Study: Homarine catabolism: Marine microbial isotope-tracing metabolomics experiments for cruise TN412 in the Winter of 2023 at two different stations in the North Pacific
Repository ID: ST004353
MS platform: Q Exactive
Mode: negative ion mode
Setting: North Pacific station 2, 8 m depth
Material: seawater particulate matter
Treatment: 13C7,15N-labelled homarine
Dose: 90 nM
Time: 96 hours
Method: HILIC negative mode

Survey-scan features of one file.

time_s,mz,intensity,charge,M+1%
182,108.044,5.0e4,-,-
182,96.044,4.9e4,-,-
182,82.048,4.6e4,-,-
182,223.074,4.2e4,-,-
182,224.094,4.2e4,-,-
182,158.054,4.2e4,-,-
183,201.124,1.0e5,-,-
184,124.990,1.9e5,-,-
184,96.959,1.5e5,-,-
184,211.073,5.6e4,-,-
185,143.035,7.2e4,-,-
185,189.089,4.9e4,-,-
185,110.071,4.2e4,-,-
186,237.089,6.4e4,-,-
186,229.084,6.1e4,-,-
186,114.935,5.2e4,-,-
187,122.035,3.2e5,-,-
187,165.077,1.5e5,-,-
187,174.067,1.0e5,-,-
187,85.040,5.6e4,-,-
187,176.057,5.3e4,-,-
187,251.105,4.6e4,-,-
187,151.070,4.5e4,-,-
187,93.028,4.2e4,-,-
188,66.009,3.5e5,-,-
188,125.035,1.5e5,-,-
188,94.004,7.9e4,-,-
189,76.987,2.0e5,-,-
189,174.078,1.4e5,-,-
189,199.073,7.7e4,-,-
189,178.062,6.7e4,-,-
189,146.046,5.9e4,-,-
189,159.030,5.0e4,-,-
189,241.084,4.9e4,-,-
189,172.070,4.4e4,-,-
189,252.100,4.2e4,-,-
190,61.017,3.4e5,-,-
190,473.283,5.3e4,-,-
190,123.969,4.2e4,-,-
191,61.036,7.5e4,-,-
192,95.975,4.9e4,-,-
193,121.029,2.1e5,-,-
193,101.023,5.5e4,-,-
193,112.039,4.4e4,-,-
194,61.000,3.8e5,-,-
194,114.935,6.1e4,-,-
195,685.775,5.6e4,-,-
196,209.045,5.5e4,-,-
196,377.983,5.4e4,-,-
197,249.970,1.2e5,-,-
197,239.140,4.9e4,-,-
197,184.007,4.5e4,-,-
197,61.017,2.5e5,-,-
197,137.046,8.4e4,-,-
198,211.912,5.8e4,-,-
198,89.023,5.7e4,-,-
198,212.236,4.3e4,-,-
199,182.012,2.7e5,-,-
199,211.073,7.1e4,-,-
199,191.057,5.5e4,-,-
199,151.050,5.0e4,-,-
200,122.035,3.5e5,-,-
200,189.942,6.8e4,-,-
201,84.027,1.0e5,-,-
201,76.003,6.0e4,-,-
201,632.793,5.5e4,-,-
201,134.054,5.4e4,-,-
201,97.003,4.9e4,-,-
201,131.043,4.9e4,-,-
201,85.040,4.8e4,-,-
201,137.071,4.7e4,-,-
201,93.028,4.6e4,-,-
203,243.100,7.8e4,-,-
203,187.073,7.3e4,-,-
203,148.112,4.5e4,-,-
203,401.871,4.4e4,-,-
205,80.964,4.0e5,-,-
205,80.011,3.7e5,-,-
205,473.283,4.6e4,-,-
206,417.976,4.3e4,-,-
208,200.057,5.8e4,-,-
208,144.975,1.7e5,-,-
209,95.024,4.2e5,-,-
209,162.066,3.4e5,-,-
209,177.078,3.2e5,-,-
209,135.067,2.8e5,-,-
209,172.062,2.7e5,-,-
209,134.071,2.7e5,-,-
209,121.040,2.6e5,-,-
209,116.024,2.6e5,-,-
209,161.082,2.5e5,-,-
209,97.040,2.4e5,-,-
209,135.055,2.1e5,-,-
209,187.062,2.0e5,-,-
209,202.073,1.9e5,-,-
209,133.040,1.8e5,-,-
209,160.062,1.7e5,-,-
209,184.062,1.6e5,-,-
209,216.089,1.6e5,-,-
209,190.073,1.6e5,-,-
